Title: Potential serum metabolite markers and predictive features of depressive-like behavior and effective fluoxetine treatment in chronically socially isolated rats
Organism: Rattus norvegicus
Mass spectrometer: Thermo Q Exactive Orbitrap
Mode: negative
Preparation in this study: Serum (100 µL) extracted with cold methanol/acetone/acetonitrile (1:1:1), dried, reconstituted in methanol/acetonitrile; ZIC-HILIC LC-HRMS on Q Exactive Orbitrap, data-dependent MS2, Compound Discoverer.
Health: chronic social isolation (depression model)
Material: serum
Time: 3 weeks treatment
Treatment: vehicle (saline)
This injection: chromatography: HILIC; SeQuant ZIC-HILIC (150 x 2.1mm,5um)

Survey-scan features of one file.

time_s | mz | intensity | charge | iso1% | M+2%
19 | 89.017 | 7.9e3 | - | - | -
30 | 89.034 | 7.6e3 | - | - | -
33 | 116.909 | 1.8e5 | - | - | -
33 | 138.032 | 3.5e4 | 1 | 10 | -
40 | 137.026 | 1.4e4 | - | - | -
47 | 144.924 | 1.1e5 | - | - | -
54 | 79.957 | 2.6e5 | - | - | -
54 | 110.977 | 1.8e5 | - | - | -
54 | 240.979 | 4.4e4 | - | - | -
57 | 309.207 | 2.9e5 | - | - | -
57 | 162.983 | 1.3e5 | - | - | -
57 | 194.083 | 1.3e5 | - | - | -
57 | 505.353 | 5.1e4 | - | - | -
57 | 161.023 | 4.1e4 | - | - | -
61 | 121.031 | 4.4e5 | - | - | -
61 | 86.000 | 3.5e5 | - | - | -
61 | 158.083 | 2.2e5 | - | - | -
61 | 255.160 | 2.2e5 | - | - | -
61 | 169.088 | 2.1e5 | - | - | -
61 | 183.103 | 2.0e5 | - | - | -
61 | 115.041 | 1.7e5 | - | - | -
61 | 195.103 | 1.3e5 | - | - | -
61 | 139.114 | 1.2e5 | - | - | -
61 | 193.088 | 1.1e5 | - | - | -
61 | 211.098 | 1.1e5 | - | - | -
61 | 477.323 | 1.1e5 | - | - | -
61 | 277.145 | 9.8e4 | - | - | -
61 | 387.194 | 9.7e4 | - | - | -
61 | 152.036 | 9.6e4 | - | - | -
61 | 155.072 | 9.2e4 | - | - | -
61 | 281.176 | 8.4e4 | - | - | -
64 | 291.066 | 4.4e5 | - | - | -
64 | 87.009 | 4.4e5 | - | - | -
64 | 66.010 | 3.5e5 | - | - | -
64 | 126.937 | 3.3e5 | - | - | -
64 | 116.909 | 3.1e5 | - | - | -
64 | 118.905 | 2.8e5 | - | - | -
64 | 92.035 | 2.5e5 | - | - | -
64 | 134.866 | 2.3e5 | - | - | -
64 | 231.932 | 2.2e5 | - | - | -
64 | 96.010 | 2.2e5 | - | - | -
64 | 128.934 | 2.1e5 | - | - | -
64 | 75.009 | 1.6e5 | - | - | -
64 | 135.972 | 1.2e5 | - | - | -
64 | 128.037 | 9.6e4 | - | - | -
64 | 117.021 | 8.4e4 | - | - | -
68 | 256.065 | 9.0e4 | - | - | -
68 | 430.127 | 4.5e4 | - | - | -
68 | 119.948 | 3.6e4 | - | - | -
68 | 204.125 | 3.4e4 | - | - | -
68 | 133.993 | 1.3e4 | - | - | -
71 | 311.223 | 3.8e5 | - | - | -
71 | 146.967 | 1.1e5 | - | - | -
71 | 138.032 | 4.2e4 | - | - | -
74 | 121.031 | 2.1e5 | - | - | -
74 | 183.103 | 1.7e5 | - | - | -
74 | 371.199 | 1.5e5 | 1 | 24 | -
74 | 185.083 | 1.5e5 | - | - | -
74 | 172.041 | 7.2e4 | - | - | -
74 | 281.099 | 5.1e4 | - | - | -
74 | 219.107 | 3.3e4 | - | - | -
74 | 447.117 | 3.2e4 | - | - | -
74 | 221.013 | 2.3e4 | - | - | -
74 | 161.915 | 1.3e4 | - | - | -
78 | 103.041 | 3.9e5 | - | - | -
78 | 195.031 | 2.9e5 | - | - | -
78 | 299.259 | 2.5e5 | - | - | -
78 | 165.056 | 1.8e5 | - | - | -
78 | 215.130 | 1.4e5 | - | - | -
78 | 171.067 | 1.4e5 | - | - | -
78 | 137.098 | 1.2e5 | - | - | -
78 | 121.006 | 1.8e4 | - | - | -
78 | 208.066 | 1.5e4 | - | - | -
82 | 229.145 | 4.2e5 | - | - | -
82 | 233.013 | 3.7e5 | 1 | 8 | -
82 | 153.057 | 2.7e5 | - | - | -
82 | 143.072 | 2.6e5 | - | - | -
82 | 163.041 | 2.4e5 | - | - | -
82 | 235.029 | 2.2e5 | - | - | -
82 | 225.114 | 2.0e5 | - | - | -
82 | 145.088 | 1.8e5 | - | - | -
82 | 223.098 | 1.7e5 | - | - | -
82 | 199.098 | 1.1e5 | - | - | -
82 | 353.233 | 1.1e5 | - | - | -
82 | 331.192 | 7.5e4 | - | - | -
82 | 169.088 | 7.3e4 | - | - | -
82 | 430.208 | 6.9e4 | - | - | -
82 | 227.129 | 6.7e4 | - | - | -
82 | 281.013 | 6.1e4 | - | - | -
82 | 329.233 | 5.5e4 | - | - | -
82 | 204.031 | 5.3e4 | - | - | -
82 | 149.025 | 5.2e4 | - | - | -
82 | 126.906 | 1.9e4 | - | - | -
82 | 61.990 | 1.8e4 | - | - | -
85 | 83.025 | 4.0e5 | - | - | -
85 | 166.060 | 3.7e5 | - | - | -
85 | 369.228 | 2.5e5 | - | - | -
85 | 297.171 | 2.9e4 | - | - | -
85 | 240.979 | 2.7e4 | - | - | -
88 | 132.869 | 2.8e5 | - | - | -
88 | 307.195 | 2.4e5 | - | - | -
88 | 202.966 | 1.3e5 | - | - | -
88 | 136.893 | 8.6e4 | - | - | -
88 | 136.864 | 6.7e4 | - | - | -
92 | 159.067 | 4.6e5 | - | - | -
92 | 91.004 | 3.8e5 | - | - | -
92 | 144.068 | 3.4e5 | - | - | -
92 | 121.031 | 2.7e5 | - | - | -
92 | 134.866 | 1.9e5 | - | - | -
92 | 175.098 | 1.9e5 | - | - | -
92 | 162.983 | 1.1e5 | - | - | -
95 | 156.068 | 3.0e5 | - | - | -
95 | 79.955 | 1.8e5 | - | - | -
95 | 160.898 | 1.7e5 | - | - | -
95 | 144.047 | 1.3e5 | - | - | -
95 | 157.052 | 1.1e5 | - | - | -
95 | 183.005 | 9.1e4 | - | - | -
98 | 375.184 | 2.2e5 | - | - | -
98 | 120.903 | 2.1e5 | - | - | -
98 | 116.045 | 2.1e5 | - | - | -
98 | 162.895 | 9.2e4 | - | - | -
98 | 197.809 | 8.5e4 | - | - | -
98 | 203.093 | 7.5e4 | - | - | -
98 | 195.812 | 7.4e4 | - | - | -
98 | 241.109 | 5.8e4 | - | - | -
98 | 177.041 | 5.5e4 | - | - | -
98 | 164.892 | 3.3e4 | - | - | -
101 | 165.020 | 3.4e5 | - | - | -
101 | 314.974 | 2.5e5 | - | - | -
101 | 89.046 | 1.6e5 | - | - | -
101 | 279.044 | 1.1e5 | - | - | -
105 | 245.049 | 4.3e5 | - | - | -
105 | 363.018 | 4.0e5 | - | - | -
105 | 160.063 | 3.6e5 | - | - | -
105 | 186.042 | 2.1e5 | - | - | -
105 | 201.039 | 5.7e4 | - | - | -
108 | 474.153 | 3.7e5 | - | - | -
108 | 337.039 | 3.5e5 | - | - | -
108 | 188.950 | 2.4e5 | - | - | -
108 | 221.086 | 2.1e5 | - | - | -
108 | 324.001 | 1.6e5 | - | - | -
108 | 432.124 | 1.5e5 | - | - | -
108 | 101.025 | 1.0e5 | - | - | -
108 | 85.030 | 8.8e4 | - | - | -
108 | 172.099 | 5.0e4 | - | - | -
108 | 185.119 | 2.1e4 | - | - | -
111 | 188.094 | 4.6e5 | - | - | -
111 | 250.112 | 2.1e5 | - | - | -
111 | 247.028 | 1.3e5 | - | - | -
111 | 293.055 | 1.2e5 | - | - | -
111 | 221.013 | 9.6e4 | - | - | -
111 | 262.075 | 6.7e4 | - | - | -
111 | 231.069 | 6.0e4 | - | - | -
111 | 255.992 | 2.6e4 | - | - | -
114 | 161.047 | 2.5e5 | - | - | -
114 | 174.078 | 7.9e4 | - | - | -
114 | 115.922 | 7.6e4 | - | - | -
114 | 159.031 | 6.1e4 | - | - | -
114 | 216.088 | 5.4e4 | - | - | -
114 | 157.013 | 5.0e4 | - | - | -
118 | 160.041 | 4.2e5 | - | - | -
118 | 207.013 | 2.2e5 | - | - | -
118 | 115.005 | 1.9e5 | - | - | -
118 | 100.935 | 1.6e5 | - | - | -
118 | 199.008 | 1.3e5 | - | - | -
118 | 191.003 | 1.2e5 | - | - | -
118 | 302.026 | 1.1e5 | - | - | -
118 | 127.016 | 1.0e5 | - | - | -
118 | 160.843 | 7.2e4 | - | - | -
121 | 231.033 | 4.0e5 | 1 | 11 | -
121 | 177.023 | 2.0e5 | - | - | -
121 | 243.033 | 1.9e5 | - | - | -
121 | 152.987 | 1.9e5 | - | - | -
121 | 258.044 | 1.5e5 | - | - | -
121 | 274.039 | 1.4e5 | - | - | -
121 | 373.133 | 1.2e5 | - | - | -
121 | 273.044 | 9.4e4 | - | - | -
121 | 405.143 | 9.1e4 | - | - | -
121 | 293.016 | 6.5e4 | - | - | -
121 | 217.072 | 4.8e4 | - | - | -
121 | 248.096 | 4.8e4 | - | - | -
121 | 119.948 | 3.1e4 | - | - | -
121 | 353.034 | 2.9e4 | - | - | -
121 | 164.837 | 1.8e4 | - | - | -
121 | 217.109 | 1.7e4 | - | - | -
121 | 247.119 | 1.2e4 | - | - | -
124 | 99.010 | 2.3e5 | - | - | -
124 | 235.046 | 1.5e5 | - | - | -
124 | 236.096 | 1.0e5 | - | - | -
124 | 361.117 | 9.5e4 | - | - | -
124 | 173.083 | 7.5e4 | - | - | -
124 | 261.088 | 6.2e4 | - | - | -
124 | 158.083 | 4.0e4 | - | - | -
124 | 89.007 | 3.2e4 | - | - | -
124 | 278.923 | 2.8e4 | - | - | -
124 | 208.062 | 2.4e4 | - | - | -
124 | 858.523 | 1.7e4 | - | - | -
127 | 180.880 | 2.4e5 | - | - | -
127 | 115.041 | 2.0e5 | - | - | -
127 | 653.302 | 1.2e5 | 1 | 35 | -
